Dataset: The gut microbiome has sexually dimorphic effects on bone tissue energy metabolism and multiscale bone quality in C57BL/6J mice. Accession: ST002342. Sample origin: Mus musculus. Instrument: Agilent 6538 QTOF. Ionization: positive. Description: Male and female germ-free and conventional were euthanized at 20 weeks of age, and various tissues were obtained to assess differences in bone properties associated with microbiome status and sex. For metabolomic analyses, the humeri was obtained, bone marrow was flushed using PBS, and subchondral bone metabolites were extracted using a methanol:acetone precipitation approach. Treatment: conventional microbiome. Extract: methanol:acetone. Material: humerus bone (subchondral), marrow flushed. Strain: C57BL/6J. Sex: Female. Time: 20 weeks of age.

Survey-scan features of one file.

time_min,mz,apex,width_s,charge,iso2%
0.16,315.181,1.8e3,10,-,-
0.19,162.047,5.5e3,39,-,-
0.19,702.850,5.1e3,19,-,-
0.19,437.183,2.8e3,14,-,-
0.19,104.104,2.7e3,41,-,-
0.19,198.121,2.6e3,5,-,-
0.19,128.140,2.3e3,40,-,-
0.19,268.257,2.1e3,40,-,-
0.19,651.855,1.9e3,27,-,-
0.19,296.289,1.6e3,25,-,-
0.19,1110.771,1.3e3,13,-,-
0.21,118.120,6.9e3,41,-,-
0.21,298.965,4.2e3,39,-,-
0.21,906.812,3.2e3,32,-,-
0.21,104.954,3.0e3,27,-,-
0.21,242.922,2.1e3,31,-,-
0.21,203.026,1.8e3,18,-,-
0.21,213.139,1.8e3,13,-,-
0.21,126.969,1.7e3,8,-,-
0.21,124.148,1.6e3,22,-,-
0.21,136.159,1.6e3,41,-,-
0.21,104.012,1.4e3,34,-,-
0.23,217.097,7.5e3,40,-,-
0.23,175.030,4.6e3,39,-,-
0.23,770.841,4.1e3,38,-,-
0.23,152.115,2.8e3,41,-,-
0.23,289.155,2.8e3,39,-,-
0.23,227.950,2.4e3,22,-,-
0.23,111.088,2.3e3,38,-,-
0.23,165.009,2.1e3,37,-,-
0.23,315.088,1.9e3,13,-,-
0.23,245.127,1.7e3,29,-,-
0.23,226.210,1.5e3,23,-,-
0.23,227.027,1.3e3,8,-,-
0.25,134.093,7.1e3,42,-,-
0.25,176.141,3.9e3,39,-,-
0.25,838.824,3.7e3,33,-,-
0.25,139.121,2.9e3,33,-,-
0.25,311.002,1.6e3,35,-,-
0.25,583.873,1.6e3,11,-,-
0.25,200.950,1.5e3,17,-,-
0.28,120.983,5.5e3,39,-,-
0.28,164.139,4.3e3,42,-,-
0.28,256.957,3.7e3,39,-,-
0.28,135.102,3.3e3,35,-,-
0.28,243.936,3.2e3,39,-,-
0.28,166.128,1.8e3,35,-,-
0.28,474.934,1.7e3,22,-,-
0.28,1042.786,1.5e3,26,-,-
0.30,270.975,6.5e3,31,-,-
0.30,144.977,6.2e3,40,-,-
0.30,216.918,2.8e3,29,-,-
0.30,133.956,2.8e3,33,-,-
0.30,291.116,2.7e3,7,-,-
0.30,269.991,2.5e3,16,-,-
0.30,259.108,1.6e3,11,-,-
0.30,227.016,1.4e3,13,-,-
0.32,121.086,6.4e3,40,-,-
0.32,101.114,2.4e3,41,-,-
0.32,515.882,1.5e3,31,-,-
0.32,570.911,1.3e3,12,-,-
0.34,634.865,6.7e3,36,-,-
0.34,176.062,5.6e3,39,-,-
0.34,161.013,3.1e3,39,-,-
0.34,107.070,3.0e3,41,-,-
0.34,233.072,2.4e3,41,-,-
0.34,167.152,1.8e3,20,-,-
0.37,214.136,7.2e3,40,-,-
0.37,131.959,3.8e3,41,-,-
0.37,319.145,3.2e3,40,-,-
0.37,204.058,2.6e3,39,-,-
0.37,213.007,2.4e3,39,-,-
0.37,974.799,2.3e3,36,-,-
0.37,213.144,1.7e3,7,-,-
0.37,333.150,1.3e3,12,-,-
0.37,379.913,1.2e3,8,-,-
0.39,215.119,3.4e3,40,-,-
0.39,268.958,2.8e3,39,-,-
0.39,274.058,2.5e3,40,-,-
0.39,312.033,2.2e3,38,-,-
0.41,162.008,2.1e3,14,-,-
0.41,126.973,1.8e3,11,-,-
0.41,163.125,1.4e3,7,-,-
0.41,787.831,1.3e3,12,-,-
0.46,305.154,6.0e3,34,-,-
0.46,107.965,4.5e3,39,-,-
0.46,389.243,2.3e3,41,-,-
0.46,406.944,1.2e3,8,-,-
0.46,502.931,1.1e3,11,-,-
0.48,298.022,2.7e3,36,-,-
0.48,245.095,2.6e3,40,-,-
0.48,542.919,1.8e3,38,-,-
0.48,174.143,1.3e3,14,-,-
0.50,217.077,2.6e3,39,-,-
0.50,252.965,1.5e3,16,-,-
0.53,349.176,2.2e3,38,-,-
0.53,120.078,1.8e3,12,-,-
0.53,254.244,1.5e3,25,-,-
0.53,231.090,1.4e3,11,-,-
0.53,310.904,1.2e3,8,-,-
0.55,134.016,4.2e3,37,-,-
0.55,162.012,2.4e3,16,-,-
0.55,320.949,1.7e3,16,-,-
0.55,583.873,1.4e3,11,-,-
0.55,174.010,1.3e3,5,-,-
0.57,317.116,1.6e3,34,-,-
0.59,289.119,2.5e3,41,-,-
0.59,203.026,1.9e3,14,-,-
0.59,189.044,1.3e3,14,-,-
0.62,255.054,3.5e3,39,-,-
0.62,291.116,2.8e3,12,-,-
0.62,217.041,2.5e3,39,-,-
0.62,190.039,2.4e3,39,-,-
0.64,291.110,3.5e3,26,-,-
0.64,331.204,1.9e3,41,-,-
0.64,158.013,1.3e3,19,-,-
0.64,434.939,1.1e3,12,-,-
0.66,136.045,1.7e3,10,-,-
0.66,218.103,1.2e3,11,-,-
0.69,295.087,6.4e3,40,-,-
0.69,231.053,4.0e3,37,-,-
0.69,295.147,2.9e3,41,-,-
0.69,160.031,2.7e3,37,-,-
0.69,323.039,1.7e3,23,-,-
0.69,338.958,1.7e3,18,-,-
0.69,227.027,1.7e3,16,-,-
0.69,315.088,1.6e3,12,-,-
0.71,130.155,4.9e3,40,-,-
0.71,203.061,2.3e3,16,-,-
0.71,303.135,1.3e3,25,-,-
0.73,176.035,2.5e3,39,-,-
0.73,315.187,1.9e3,29,-,-
0.73,282.271,1.6e3,8,-,-
0.73,333.144,1.3e3,8,-,-
0.73,273.160,1.2e3,7,-,-
0.75,104.958,2.7e3,18,-,-
0.78,240.171,1.6e3,8,-,-
0.78,213.144,1.4e3,18,-,-
0.82,439.127,7.4e3,5,-,-
0.87,647.476,6.4e3,5,-,-
0.87,657.497,6.1e3,5,-,-
0.87,655.483,5.8e3,5,-,-
0.89,675.507,5.8e3,5,-,-
1.68,425.009,6.4e3,8,-,-
1.71,217.292,5.8e3,15,-,-
1.80,430.259,7.0e3,12,-,-
1.80,581.363,6.7e3,7,-,-
1.87,869.476,7.4e3,5,-,-
1.91,277.100,6.9e3,8,-,-
2.09,422.939,5.7e3,10,-,-
2.16,372.238,7.3e3,10,-,-
2.23,517.218,5.8e3,10,-,-
2.23,454.283,5.8e3,8,-,-
2.25,371.943,6.6e3,8,-,-
2.27,274.271,7.1e3,14,-,-
2.27,104.502,5.1e3,10,-,-
2.30,233.061,7.4e3,12,-,-
2.30,315.156,6.7e3,10,-,-
2.32,104.381,7.4e3,18,-,-
2.32,802.492,5.6e3,5,-,-
2.41,104.484,5.6e3,11,-,-
2.41,719.843,5.6e3,7,-,-
2.41,311.923,5.4e3,11,-,-
2.43,583.873,7.1e3,12,-,-
2.46,600.860,7.4e3,18,-,-
2.46,379.913,6.8e3,18,-,-
2.46,194.161,6.8e3,20,-,-
2.46,515.882,6.7e3,20,-,-
2.46,214.197,6.5e3,27,-,-
2.46,736.831,5.9e3,16,-,-
2.46,104.513,5.0e3,26,-,-
2.48,104.488,6.3e3,12,-,-
2.48,454.276,6.3e3,7,-,-
2.48,846.517,4.9e3,8,-,-
2.50,434.250,6.8e3,5,-,-
2.50,753.826,6.4e3,10,-,-
2.50,685.833,6.2e3,10,-,-
2.50,668.844,6.2e3,12,-,-
2.52,413.891,6.1e3,7,-,-
2.52,821.808,5.1e3,10,-,-
2.55,124.160,6.0e3,7,-,-
2.55,114.088,4.9e3,8,-,-
2.64,259.909,6.6e3,7,-,-
2.68,456.762,7.4e3,5,-,-
2.71,368.417,6.0e3,11,-,-
2.75,258.275,5.6e3,8,-,-
2.77,121.086,7.0e3,11,-,-
2.82,212.951,7.4e3,15,-,-
2.84,1037.588,5.6e3,10,-,-
2.86,486.264,7.2e3,10,-,-
2.86,583.285,6.5e3,19,-,-
2.86,933.564,5.9e3,5,-,-
2.91,139.910,6.4e3,12,-,-
2.96,312.021,6.5e3,15,-,-
2.96,282.043,5.1e3,5,-,-
2.96,104.488,4.4e3,11,-,-
3.02,584.369,5.2e3,7,-,-
3.02,380.008,5.0e3,14,-,-
3.02,176.141,4.8e3,12,-,-
3.09,104.460,5.4e3,10,-,-
3.09,104.474,4.8e3,15,-,-
3.11,528.302,7.0e3,10,-,-
3.11,104.410,6.9e3,18,-,-
3.11,104.424,6.1e3,11,-,-
3.11,151.126,4.6e3,11,-,-
3.14,104.364,7.1e3,12,-,-
3.16,549.241,6.6e3,8,-,-
3.16,234.976,6.4e3,16,-,-
3.16,104.392,6.4e3,15,-,-
3.21,120.078,6.7e3,38,-,-
3.21,606.380,6.3e3,8,-,-
3.21,104.556,3.6e3,10,-,-
3.23,531.288,6.1e3,11,-,-
3.23,259.909,5.9e3,30,-,-
3.25,104.958,4.5e3,16,-,-
3.25,614.371,3.9e3,7,-,-
3.27,582.806,6.6e3,8,-,-
3.27,575.316,5.5e3,11,-,-
3.30,139.910,5.9e3,25,-,-
3.32,172.130,4.7e3,23,-,-
3.32,139.117,4.4e3,26,-,-
3.34,550.318,6.0e3,14,-,-
3.36,548.353,7.0e3,7,-,-
3.39,282.043,5.4e3,30,-,-
3.39,151.126,4.6e3,44,-,-
3.41,453.157,6.5e3,10,-,-
3.41,311.008,4.5e3,7,-,-
3.41,104.467,4.2e3,14,-,-
3.43,628.389,7.6e3,16,-,-
3.43,545.320,5.1e3,12,-,-
3.46,572.333,4.7e3,8,-,-
3.46,176.141,4.7e3,68,-,-
3.46,104.958,4.4e3,12,-,-
3.48,604.318,7.4e3,20,-,-
3.48,597.328,3.7e3,10,-,-
3.50,131.959,5.2e3,22,-,-
3.52,378.897,4.8e3,22,-,-
3.52,328.059,4.2e3,10,-,-
3.55,258.896,7.5e3,25,-,-
3.55,446.879,6.4e3,23,-,-
3.55,708.800,4.3e3,7,-,-
3.57,572.833,6.4e3,16,-,-
3.57,174.934,6.3e3,18,-,-
3.57,139.100,6.3e3,12,-,-
3.57,430.908,5.8e3,20,-,-
3.57,420.882,5.7e3,7,-,-
3.57,488.867,4.1e3,7,-,-
3.59,106.948,7.4e3,30,-,-
3.59,107.070,6.4e3,86,-,-
3.59,200.950,5.6e3,15,-,-
3.61,650.399,7.0e3,16,2,-
3.61,610.352,5.3e3,10,-,-
3.61,135.102,4.0e3,14,-,-
3.61,618.844,3.9e3,10,-,-
3.64,215.139,7.6e3,8,-,-
3.64,642.415,7.1e3,7,-,-
3.64,365.100,5.7e3,8,-,-
3.64,106.062,5.6e3,63,-,-
3.64,628.398,3.3e3,15,-,-
3.66,234.891,6.7e3,25,-,-
3.66,206.890,6.5e3,11,-,-
3.66,208.886,3.6e3,10,-,-
3.66,221.035,3.4e3,7,-,-
3.73,424.737,2.6e3,5,-,-
3.75,104.684,4.0e3,16,-,-
3.77,224.862,3.7e3,12,-,-
3.80,184.089,5.3e3,12,-,-
3.80,222.864,5.2e3,18,-,-
3.80,104.627,4.4e3,8,-,-
3.82,104.669,3.5e3,16,-,-
3.82,104.954,3.3e3,12,-,-
3.82,240.834,3.1e3,14,-,-
3.84,160.132,7.3e3,53,-,-
3.84,200.064,7.0e3,19,-,-
3.84,164.139,4.4e3,42,-,-
3.84,604.814,4.4e3,8,-,-
3.86,672.419,5.0e3,14,-,-
3.86,116.887,4.9e3,19,-,-
3.86,250.862,4.3e3,18,-,-
3.86,318.157,4.1e3,8,-,-
3.86,238.836,3.7e3,15,-,-
3.89,258.896,4.9e3,14,-,-
3.89,254.810,3.9e3,10,-,-
3.89,104.709,3.2e3,8,-,-
3.89,266.840,2.9e3,8,-,-
3.91,292.208,4.0e3,8,-,-
3.91,616.355,3.3e3,7,-,-
3.93,264.839,6.9e3,14,-,-
3.93,134.028,5.7e3,29,-,-
3.98,669.302,5.0e3,5,-,-
3.98,104.659,3.1e3,15,-,-
4.00,327.984,5.9e3,5,-,-
4.00,135.102,4.1e3,26,-,-
4.02,114.065,6.4e3,11,-,-
4.02,134.016,5.2e3,8,-,-
4.07,104.396,7.0e3,15,-,-
4.07,323.033,6.8e3,10,-,-
4.07,694.430,6.0e3,12,2,-
4.07,702.417,5.3e3,10,2,-
4.09,390.912,6.7e3,8,-,-
4.09,226.152,6.4e3,84,-,-
4.09,374.934,5.0e3,5,-,-
4.09,406.881,3.9e3,7,-,-
4.09,104.598,3.7e3,10,-,-
4.09,354.977,3.1e3,10,-,-
4.11,495.920,5.6e3,8,-,-
4.11,311.898,5.2e3,8,-,-
4.11,327.877,3.9e3,18,-,-
4.14,680.433,5.5e3,8,-,-
4.14,334.949,4.6e3,5,-,-
4.14,384.967,4.5e3,10,-,-
4.16,305.957,7.4e3,22,-,-
4.16,104.958,3.8e3,40,-,-
4.18,632.362,4.9e3,10,2,-
4.23,713.326,5.8e3,8,-,-
4.25,724.431,6.6e3,8,-,-
4.25,248.866,6.0e3,15,-,-
4.27,264.839,4.8e3,10,-,-
4.27,716.441,3.9e3,10,2,-
4.27,283.049,3.2e3,10,-,-
4.30,106.948,4.9e3,10,-,-
4.30,190.908,4.5e3,10,-,-
4.30,103.998,2.8e3,16,-,-
4.32,269.917,4.4e3,19,-,-
4.32,131.959,4.0e3,23,-,-
4.32,151.126,3.7e3,15,-,-
4.32,462.855,2.8e3,5,-,-
4.34,122.160,5.9e3,15,-,-
4.34,274.870,5.3e3,12,-,-
4.34,169.168,5.3e3,20,-,-
4.34,353.877,3.7e3,7,-,-
4.36,696.429,4.3e3,5,-,-
4.36,710.412,4.1e3,8,2,-
4.36,479.950,4.0e3,7,-,-
4.39,370.175,6.6e3,5,-,-
4.39,141.134,4.3e3,18,-,-
4.39,364.901,3.4e3,8,-,-
4.41,328.009,7.4e3,16,-,-
4.41,104.556,5.8e3,11,-,-
4.41,407.014,5.7e3,10,-,-
4.41,343.983,5.7e3,14,-,-
4.41,746.947,4.6e3,10,-,-
4.43,134.016,6.0e3,14,-,-
4.43,104.527,5.7e3,10,-,-
4.43,757.353,5.0e3,5,-,-
4.45,144.079,6.6e3,16,-,-
4.45,114.088,4.5e3,14,-,-
4.48,746.444,5.0e3,10,-,-
4.50,178.020,6.9e3,7,-,-
4.52,121.063,7.1e3,18,-,-
4.52,257.990,6.6e3,7,-,-
4.54,267.107,6.1e3,5,-,-
4.57,150.055,5.8e3,7,-,-
4.59,101.114,6.0e3,11,-,-
4.59,676.393,4.7e3,5,-,-
4.61,114.891,6.0e3,14,-,-
4.64,760.467,4.4e3,5,-,-
4.75,698.404,6.8e3,5,-,-
4.75,796.513,6.4e3,7,-,-
4.77,148.038,7.3e3,8,-,-
4.77,706.395,6.3e3,7,2,-
4.79,836.509,6.7e3,10,-,-
4.79,830.495,6.5e3,5,-,-
4.79,261.128,6.1e3,93,-,-
4.79,585.369,5.5e3,5,-,-
4.82,795.561,7.5e3,5,-,-
4.82,806.497,7.0e3,8,-,-
4.82,356.223,6.4e3,8,-,-
4.84,139.117,7.1e3,38,-,-
4.84,756.578,4.9e3,5,-,-
4.86,414.698,7.2e3,5,-,-
4.86,521.331,6.8e3,5,-,-
4.89,128.140,6.6e3,26,-,-
4.89,188.069,6.2e3,11,-,-
4.89,130.084,6.2e3,16,-,-
4.89,148.055,4.3e3,12,-,-
4.91,676.520,6.4e3,7,-,-
4.91,271.960,5.6e3,18,-,-
4.91,157.166,4.9e3,16,-,-
4.91,287.932,4.4e3,12,-,-
4.93,147.087,6.3e3,40,-,-
4.93,732.579,5.5e3,10,-,-
4.95,124.249,6.2e3,16,-,-
4.98,798.517,5.4e3,16,-,-
5.02,796.503,6.0e3,15,-,-
5.02,776.538,5.7e3,11,-,-
5.02,816.523,3.7e3,11,-,-
5.04,138.150,3.7e3,63,-,-
5.11,828.502,5.1e3,10,-,-
5.11,856.530,5.0e3,8,-,-
5.11,832.521,2.7e3,11,-,-
5.14,165.985,7.2e3,14,-,-
5.16,742.430,3.8e3,5,-,-
5.18,124.287,4.5e3,12,-,-
5.18,858.512,4.2e3,30,1,-
5.18,124.365,3.8e3,10,-,-
5.18,124.431,3.0e3,16,-,-
5.20,114.891,5.3e3,37,-,-
5.20,116.114,3.9e3,10,-,-
5.20,154.056,3.6e3,10,-,-
